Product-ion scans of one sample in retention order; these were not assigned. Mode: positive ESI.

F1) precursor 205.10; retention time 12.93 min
57.9342|555 93.0664|352 123.0786|405 128.0592|413 131.0419|835
187.1128|499 188.0707|1000

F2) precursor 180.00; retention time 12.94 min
96.0926|1000 108.0828|227

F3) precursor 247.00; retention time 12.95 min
117.0688|119 124.0883|61 131.0856|157 159.1149|139 171.1056|359
177.8525|92 185.1302|75 229.1499|1000

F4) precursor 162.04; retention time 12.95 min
70.0626|56 72.0447|76 73.0275|1000 116.0742|229

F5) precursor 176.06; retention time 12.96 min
133.9298|162 134.9282|1000 158.0456|528 160.1081|886

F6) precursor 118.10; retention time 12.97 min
55.9340|45 57.9338|40 58.0644|1000 58.9436|54 59.0720|275
59.9308|112 61.9291|150 71.9298|100 72.9352|108 72.9476|40
76.9311|131 89.9380|67

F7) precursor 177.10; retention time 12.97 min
59.9279|71 65.0373|167 65.0425|74 77.0380|121 91.0532|686
94.8986|1000 95.0857|45 98.9634|46 116.0602|99 121.0291|76
121.1009|682 131.0798|53 135.0773|160 135.9237|723 135.9441|107
149.0214|743 159.0748|463 161.1054|58

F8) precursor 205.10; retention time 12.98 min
65.0383|462 91.0531|219 117.0645|496 123.0793|508 129.0747|911
133.0996|132 149.0200|1000 159.1184|289

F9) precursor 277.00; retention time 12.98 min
55.0523|401 118.9405|196 119.0853|589 175.1469|952 193.0785|1000
199.0324|761 231.1024|273 259.1479|579

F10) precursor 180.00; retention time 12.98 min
91.0558|367 108.0847|1000

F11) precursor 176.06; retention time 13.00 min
93.9014|919 120.0831|693 160.1071|1000

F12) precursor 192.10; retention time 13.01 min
110.0592|1000 132.9074|366

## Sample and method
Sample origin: Mus musculus
Acquired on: ABI Sciex 5600 TripleTOF
Study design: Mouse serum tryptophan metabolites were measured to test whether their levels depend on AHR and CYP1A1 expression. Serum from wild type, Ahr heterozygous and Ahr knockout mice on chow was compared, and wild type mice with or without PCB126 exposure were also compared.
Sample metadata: material: serum; genotype: Ahr heterozygous (Ahr+/-); treatment: none (chow diet); chromatography: Reversed phase; ACQUITY UPLC BEH C18 (100 x 2.1mm,1.7um)
Dataset: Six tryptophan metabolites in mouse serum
